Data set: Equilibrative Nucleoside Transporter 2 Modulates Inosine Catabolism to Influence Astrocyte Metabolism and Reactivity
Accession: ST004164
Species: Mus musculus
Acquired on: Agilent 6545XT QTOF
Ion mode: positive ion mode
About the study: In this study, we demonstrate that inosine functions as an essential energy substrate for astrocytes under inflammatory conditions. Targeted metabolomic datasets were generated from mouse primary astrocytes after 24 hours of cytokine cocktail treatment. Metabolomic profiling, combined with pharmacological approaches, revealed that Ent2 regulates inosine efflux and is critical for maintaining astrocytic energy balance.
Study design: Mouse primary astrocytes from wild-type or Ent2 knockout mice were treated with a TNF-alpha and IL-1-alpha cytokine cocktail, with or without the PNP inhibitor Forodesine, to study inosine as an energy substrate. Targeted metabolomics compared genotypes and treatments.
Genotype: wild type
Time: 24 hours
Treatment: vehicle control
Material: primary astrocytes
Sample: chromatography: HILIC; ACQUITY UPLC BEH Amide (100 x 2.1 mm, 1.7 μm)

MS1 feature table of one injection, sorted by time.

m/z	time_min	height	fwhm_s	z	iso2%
205.133	1.27	4.2e2	5	-	-
166.122	1.27	4.2e2	4	-	-
193.121	1.27	4.0e2	25	-	-
168.102	1.27	3.8e2	3	-	-
90.091	1.27	3.8e2	4	-	-
163.127	1.27	3.1e2	2	-	-
175.122	1.27	2.7e2	2	-	-
115.076	1.28	1.4e3	11	-	-
237.195	1.28	1.2e3	5	-	-
198.148	1.28	1.1e3	4	-	-
170.117	1.28	1.0e3	4	-	-
198.123	1.28	9.4e2	4	-	-
110.060	1.28	9.2e2	5	-	-
109.101	1.28	8.6e2	32	-	-
55.054	1.28	7.3e2	7	-	-
94.064	1.28	5.7e2	4	-	-
131.070	1.28	4.7e2	10	-	-
236.164	1.28	3.8e2	2	-	-
255.158	1.28	3.3e2	3	-	-
153.138	1.29	1.4e3	2	-	-
228.116	1.29	1.3e3	2	-	-
167.107	1.29	1.1e3	11	-	-
95.060	1.29	9.9e2	2	-	-
131.081	1.29	9.2e2	2	-	-
87.044	1.29	8.7e2	6	-	-
379.247	1.29	8.7e2	2	-	-
249.134	1.29	8.5e2	3	-	-
96.044	1.29	8.0e2	3	-	-
141.090	1.29	6.9e2	10	-	-
295.154	1.29	6.2e2	3	-	-
112.076	1.29	5.8e2	20	-	-
156.101	1.29	5.6e2	4	-	-
189.999	1.29	5.3e2	2	-	-
100.952	1.29	4.9e2	10	-	-
251.126	1.29	3.8e2	6	-	-
210.148	1.29	3.5e2	3	-	-
343.294	1.30	1.5e3	1	-	-
131.027	1.30	1.5e3	2	-	-
401.261	1.30	1.4e3	2	-	-
230.247	1.30	1.4e3	2	-	-
74.060	1.30	1.4e3	2	-	-
544.338	1.30	1.3e3	1	-	-
329.007	1.30	1.3e3	2	-	-
496.338	1.30	1.3e3	2	-	-
528.113	1.30	1.3e3	1	-	-
255.954	1.30	1.2e3	2	-	-
472.275	1.30	1.2e3	2	-	-
321.129	1.30	1.1e3	2	-	-
577.364	1.30	1.0e3	4	-	-
148.042	1.30	9.7e2	2	-	-
392.748	1.30	9.6e2	2	-	-
172.144	1.30	9.4e2	1	-	-
96.080	1.30	8.8e2	3	-	-
78.034	1.30	8.7e2	2	-	-
310.221	1.30	8.2e2	2	-	-
171.987	1.30	8.1e2	3	-	-
168.065	1.30	7.5e2	2	-	-
114.057	1.30	7.1e2	4	-	-
98.006	1.30	7.0e2	3	-	-
98.060	1.30	6.3e2	5	-	-
169.133	1.30	6.3e2	2	-	-
214.154	1.30	5.3e2	6	-	-
135.081	1.30	4.9e2	12	-	-
251.981	1.30	3.7e2	19	-	-
56.049	1.30	3.6e2	2	-	-
524.272	1.31	1.3e3	2	-	-
140.070	1.31	1.2e3	2	-	-
82.029	1.31	1.1e3	2	-	-
340.259	1.31	9.4e2	2	-	-
171.149	1.31	7.9e2	3	-	-
206.138	1.31	7.6e2	2	-	-
459.026	1.31	7.4e2	2	-	-
116.071	1.31	4.4e2	9	-	-
127.086	1.31	4.4e2	2	-	-
168.011	1.31	3.1e2	2	-	-
163.043	1.31	1.5e3	2	-	-
145.031	1.31	1.1e3	2	-	-
182.190	1.31	8.3e2	3	-	-
75.026	1.31	7.9e2	2	-	-
444.116	1.31	5.9e2	2	-	-
474.301	1.32	1.5e3	2	3	-
533.004	1.32	1.3e3	3	-	-
812.499	1.32	1.1e3	3	-	-
290.930	1.32	1.1e3	3	-	-
285.097	1.32	1.0e3	5	-	-
459.627	1.32	9.0e2	2	3	-
292.928	1.32	6.1e2	2	-	-
489.645	1.32	5.8e2	2	-	-
438.279	1.32	5.4e2	2	-	-
539.832	1.32	4.5e2	2	-	-
591.704	1.32	4.5e2	2	-	-
790.487	1.33	1.4e3	3	2	-
562.351	1.33	1.2e3	3	3	-
547.679	1.33	1.0e3	3	3	-
834.513	1.33	8.5e2	2	-	-
577.028	1.33	5.9e2	2	-	-
533.671	1.33	5.7e2	2	-	-
606.374	1.33	5.7e2	5	-	-
250.988	1.33	5.6e2	8	-	-
199.053	1.33	4.8e2	2	-	-
253.202	1.35	8.4e2	5	-	-
267.145	1.35	6.4e2	4	-	-
282.190	1.35	6.1e2	4	-	-
316.284	1.35	5.3e2	2	-	-
222.113	1.36	5.6e2	23	-	-
313.185	1.36	4.6e2	3	-	-
201.102	1.36	1.3e3	35	1	-
132.065	1.36	1.1e3	6	-	-
103.955	1.36	9.9e2	7	-	-
105.953	1.36	4.9e2	6	-	-
291.142	1.36	2.9e2	3	-	-
447.344	1.36	2.8e2	4	-	-
100.040	1.37	8.4e2	8	-	-
584.355	1.37	3.2e2	5	-	-
244.190	1.38	1.2e3	2	-	-
146.081	1.38	4.6e2	7	-	-
572.358	1.38	3.7e2	4	3	-
206.101	1.39	7.6e2	6	-	-
198.185	1.39	7.5e2	3	-	-
269.159	1.39	5.9e2	5	-	-
631.058	1.39	4.7e2	3	-	-
645.734	1.39	3.8e2	3	3	-
675.083	1.39	3.5e2	3	3	-
213.103	1.39	3.5e2	3	-	-
376.258	1.39	3.3e2	7	-	-
209.156	1.39	3.3e2	4	-	-
557.681	1.39	3.1e2	2	-	-
601.708	1.40	5.7e2	3	-	-
616.383	1.40	5.0e2	4	3	-
660.409	1.40	4.8e2	3	-	-
587.034	1.40	4.7e2	4	-	-
690.094	1.40	3.9e2	2	-	-
247.114	1.41	4.1e2	6	-	-
98.071	1.41	3.1e2	9	-	-
144.065	1.41	6.5e2	10	-	-
271.073	1.41	3.9e2	3	-	-
85.910	1.41	2.9e2	10	-	-
225.132	1.42	7.9e2	12	-	-
208.154	1.42	4.0e2	2	-	-
113.071	1.43	7.7e2	7	-	-
124.024	1.43	4.9e2	40	-	-
143.117	1.43	3.5e2	9	-	-
107.049	1.43	2.8e2	3	-	-
277.162	1.44	7.7e2	5	-	-
288.216	1.44	5.3e2	4	-	-
269.058	1.44	3.9e2	2	-	-
355.040	1.44	3.0e2	4	-	-
102.091	1.44	2.9e2	3	-	-
369.260	1.45	7.3e2	8	-	-
93.070	1.45	5.7e2	52	-	-
82.997	1.45	4.2e2	38	-	-
166.086	1.45	3.0e2	4	-	-
447.343	1.46	3.9e2	12	-	-
226.928	1.46	3.7e2	4	-	-
97.065	1.46	1.5e3	35	-	-
269.197	1.46	9.2e2	8	-	-
125.096	1.46	4.4e2	5	-	-
259.967	1.46	3.6e2	4	-	-
252.158	1.46	2.4e2	3	-	-
86.060	1.47	1.5e3	36	-	-
404.087	1.47	6.7e2	5	-	-
199.191	1.47	3.4e2	16	-	-
329.157	1.47	3.2e2	7	-	-
383.989	1.48	1.0e3	5	-	-
200.094	1.48	7.9e2	25	-	-
183.101	1.48	5.9e2	34	-	-
461.133	1.48	3.6e2	5	-	-
413.264	1.48	3.3e2	11	-	-
336.974	1.49	8.2e2	5	-	-
212.165	1.49	4.7e2	4	-	-
128.070	1.50	7.0e2	19	-	-
209.989	1.50	4.6e2	4	-	-
235.119	1.50	4.4e2	5	-	-
114.092	1.50	3.7e2	8	-	-
308.139	1.50	3.5e2	3	-	-
300.968	1.51	1.3e3	7	-	-
263.012	1.51	7.1e2	7	-	-
306.976	1.51	5.2e2	8	-	-
85.028	1.51	4.6e2	21	-	-
467.245	1.51	4.4e2	4	-	-
83.050	1.51	3.8e2	4	-	-
297.089	1.51	3.7e2	2	-	-
241.030	1.51	1.2e3	6	-	-
111.044	1.51	5.0e2	12	-	-
215.978	1.51	4.3e2	6	-	-
269.136	1.51	3.7e2	3	-	-
322.949	1.51	3.6e2	6	-	-
525.017	1.51	3.1e2	2	-	-
149.096	1.51	3.0e2	4	-	-
104.071	1.52	1.5e3	18	-	-
150.112	1.52	1.2e3	11	-	-
179.106	1.52	4.2e2	13	-	-
95.060	1.52	4.0e2	27	-	-
231.170	1.52	3.5e2	4	-	-
546.998	1.52	3.0e2	3	-	-
265.031	1.53	4.3e2	4	-	-
247.019	1.53	3.9e2	6	-	-
135.080	1.53	3.2e2	8	-	-
363.162	1.53	2.5e2	2	-	-
165.999	1.54	4.5e2	4	-	-
134.081	1.54	3.9e2	9	-	-
449.357	1.54	3.7e2	17	-	-
170.081	1.54	2.6e2	4	-	-
421.327	1.55	5.5e2	27	-	-
208.100	1.55	4.0e2	7	-	-
98.060	1.55	3.8e2	11	-	-
154.085	1.55	2.7e2	3	-	-
109.064	1.56	6.4e2	13	-	-
198.120	1.56	2.7e2	3	-	-
181.121	1.57	3.8e2	4	-	-
113.115	1.57	3.1e2	2	-	-
99.054	1.58	4.1e2	10	-	-
96.080	1.58	3.7e2	20	-	-
155.107	1.59	3.9e2	5	-	-
86.096	1.60	1.4e3	36	-	-
82.065	1.60	1.3e3	11	-	-
155.070	1.60	5.5e2	44	-	-
126.055	1.61	1.3e3	11	-	-
110.096	1.61	4.8e2	32	-	-
149.082	1.61	4.6e2	7	-	-
198.149	1.61	3.2e2	7	-	-
85.910	1.61	3.1e2	6	-	-
181.123	1.62	4.7e2	17	-	-
80.050	1.63	7.1e2	11	-	-
130.086	1.63	5.1e2	17	-	-
137.097	1.63	5.0e2	16	-	-
198.196	1.63	3.7e2	12	-	-
83.085	1.64	3.4e2	12	-	-
110.059	1.64	3.4e2	14	-	-
350.028	1.64	2.5e2	4	-	-
84.045	1.65	1.1e3	21	-	-
165.090	1.65	3.8e2	5	-	-
262.981	1.65	3.3e2	16	-	-
213.068	1.65	2.9e2	8	-	-
151.058	1.65	2.6e2	7	-	-
126.074	1.66	5.6e2	8	-	-
168.065	1.66	1.0e3	10	-	-
167.106	1.67	7.8e2	14	-	-
82.039	1.67	4.2e2	5	-	-
113.115	1.67	3.1e2	4	-	-
179.106	1.68	3.8e2	5	-	-
160.901	1.69	7.0e2	17	-	-
235.019	1.69	5.2e2	14	-	-
526.337	1.69	3.8e2	6	-	-
267.096	1.71	3.8e2	6	-	-
195.122	1.71	3.2e2	5	-	-
200.037	1.71	9.0e2	12	-	-
223.108	1.73	2.3e2	4	-	-
178.134	1.74	9.8e2	7	-	-
250.891	1.74	3.0e2	4	-	-
251.981	1.75	3.7e2	19	-	-
288.288	1.75	3.7e2	20	-	-
196.082	1.76	8.5e2	10	-	-
137.096	1.77	4.8e2	3	-	-
150.112	1.78	9.5e2	10	-	-
197.103	1.78	8.7e2	6	-	-
157.086	1.79	4.3e2	24	-	-
241.002	1.79	3.7e2	14	-	-
100.076	1.79	3.0e2	5	-	-
466.220	1.80	4.4e2	3	-	-
227.125	1.80	3.3e2	8	-	-
159.168	1.81	8.7e2	27	-	-
86.071	1.81	8.1e2	8	-	-
195.122	1.81	3.1e2	4	-	-
339.140	1.81	8.3e2	7	-	-
223.976	1.81	7.9e2	20	-	-
105.953	1.81	7.2e2	15	-	-
152.070	1.82	8.0e2	9	-	-
198.196	1.82	4.3e2	3	-	-
112.095	1.82	4.1e2	25	-	-
142.122	1.82	4.1e2	24	-	-
248.063	1.83	5.3e2	8	-	-
370.106	1.83	5.0e2	8	-	-
157.169	1.84	4.6e2	34	-	-
155.107	1.84	3.9e2	13	-	-
96.044	1.84	2.8e2	3	-	-
115.123	1.85	1.1e3	27	-	-
196.143	1.85	3.7e2	4	-	-
152.022	1.85	3.1e2	5	-	-
93.044	1.86	1.3e3	11	-	-
55.054	1.86	5.0e2	4	-	-
153.138	1.86	4.1e2	7	-	-
126.055	1.86	2.8e2	5	-	-
113.060	1.86	7.2e2	26	-	-
100.113	1.86	5.3e2	3	-	-
253.061	1.86	5.3e2	2	-	-
240.101	1.86	5.2e2	4	-	-
247.173	1.86	3.0e2	3	-	-
193.121	1.86	2.8e2	3	-	-
231.079	1.87	1.4e3	3	-	-
213.068	1.87	1.1e3	3	-	-
272.184	1.87	1.0e3	5	-	-
80.948	1.87	9.5e2	3	-	-
376.183	1.87	7.9e2	4	-	-
96.922	1.87	5.9e2	3	-	-
330.056	1.87	5.2e2	6	-	-
118.122	1.87	5.1e2	4	-	-
83.085	1.87	4.7e2	4	-	-
425.361	1.87	4.5e2	34	-	-
95.024	1.87	4.4e2	9	-	-
250.986	1.87	4.2e2	4	-	-
85.028	1.87	4.0e2	6	-	-
228.194	1.87	3.9e2	34	-	-
290.122	1.87	3.0e2	4	-	-
83.049	1.87	2.8e2	2	-	-
201.086	1.88	1.3e3	4	-	-
239.015	1.88	1.1e3	7	-	-
112.895	1.88	6.3e2	2	-	-
129.101	1.88	5.9e2	7	-	-
352.043	1.88	4.7e2	2	-	-
166.086	1.88	3.7e2	6	-	-
149.024	1.89	1.5e3	2	-	-
118.065	1.89	9.1e2	2	-	-
399.346	1.89	7.4e2	35	-	-
181.999	1.89	7.4e2	2	-	-
244.010	1.89	6.4e2	6	-	-
391.283	1.89	5.5e2	4	-	-
183.996	1.89	5.5e2	3	-	-
225.035	1.89	5.4e2	3	-	-
395.047	1.89	4.4e2	5	-	-
713.065	1.90	1.2e3	3	-	-
444.055	1.90	1.2e3	4	-	-
715.062	1.90	8.1e2	4	-	-
141.010	1.90	7.3e2	3	-	-
448.049	1.90	7.0e2	5	-	-
501.052	1.90	6.5e2	4	-	-
497.058	1.90	6.2e2	3	-	-
717.057	1.90	6.1e2	4	-	-
165.009	1.90	4.7e2	2	-	-
709.069	1.90	4.4e2	2	-	-
185.165	1.90	3.8e2	3	-	-
389.055	1.90	3.8e2	5	-	-
446.052	1.91	1.3e3	4	-	-
711.067	1.91	1.1e3	3	-	-
499.056	1.91	8.3e2	4	-	-
391.052	1.91	1.0e3	6	-	-
552.058	1.91	4.7e2	12	-	-
554.055	1.91	3.5e2	7	-	-
393.049	1.93	7.8e2	8	-	-
551.059	1.93	2.6e2	4	-	-
553.056	1.94	4.1e2	9	-	-
1190.088	1.95	2.6e2	4	-	-
1192.087	1.97	4.8e2	14	-	-
1196.080	1.99	4.7e2	13	-	-
124.040	2.00	9.1e2	16	-	-
1194.084	2.01	5.5e2	14	-	-
1198.078	2.01	3.1e2	11	-	-
73.034	2.05	3.5e2	14	-	-
69.114	2.05	3.0e2	3	-	-
107.087	2.06	1.0e3	15	-	-
143.063	2.07	1.0e3	15	-	-
126.037	2.07	5.9e2	15	-	-
71.037	2.08	1.1e3	16	-	-
181.037	2.09	1.4e3	13	-	-
90.060	2.09	1.1e3	15	-	-
289.040	2.09	7.7e2	14	-	-
342.043	2.10	7.7e2	6	-	-
194.069	2.10	5.8e2	15	-	-
246.170	2.10	5.3e2	5	-	-
230.046	2.11	1.3e3	15	-	-
196.066	2.11	7.0e2	13	-	-
85.910	2.11	4.9e2	6	-	-
95.023	2.11	4.2e2	4	-	-
249.070	2.11	3.8e2	15	-	-
83.911	2.12	1.2e3	47	-	-
110.045	2.12	8.0e2	6	-	-
233.004	2.12	7.4e2	3	-	-
234.040	2.12	7.1e2	16	-	-
199.970	2.12	5.2e2	5	-	-
57.043	2.12	4.5e2	4	-	-
358.978	2.12	3.8e2	4	-	-
346.999	2.12	3.4e2	3	-	-
343.005	2.13	9.6e2	5	-	-
345.001	2.13	8.1e2	5	-	-
235.001	2.13	6.3e2	5	-	-
291.998	2.13	5.7e2	5	-	-
185.993	2.13	5.4e2	5	-	-
93.019	2.13	4.7e2	4	-	-
288.005	2.13	4.7e2	5	-	-
111.080	2.14	8.6e2	17	-	-
290.002	2.14	7.0e2	5	-	-
197.973	2.14	5.2e2	5	-	-
125.096	2.14	4.8e2	7	-	-
95.086	2.15	1.2e3	21	-	-
399.346	2.15	9.5e2	39	-	-
78.984	2.15	8.7e2	3	-	-
127.075	2.15	7.4e2	17	-	-
188.951	2.15	5.7e2	4	-	-
119.035	2.15	4.9e2	5	-	-
313.095	2.15	4.5e2	4	-	-
244.153	2.15	3.3e2	6	-	-
349.956	2.15	3.2e2	2	-	-
185.117	2.15	2.9e2	5	-	-
237.194	2.15	2.3e2	3	-	-
186.953	2.15	6.8e2	5	-	-
314.091	2.15	5.6e2	6	-	-
111.044	2.15	4.8e2	44	-	-
347.960	2.15	4.1e2	4	-	-
341.007	2.15	3.9e2	4	-	-
360.976	2.15	3.2e2	2	-	-
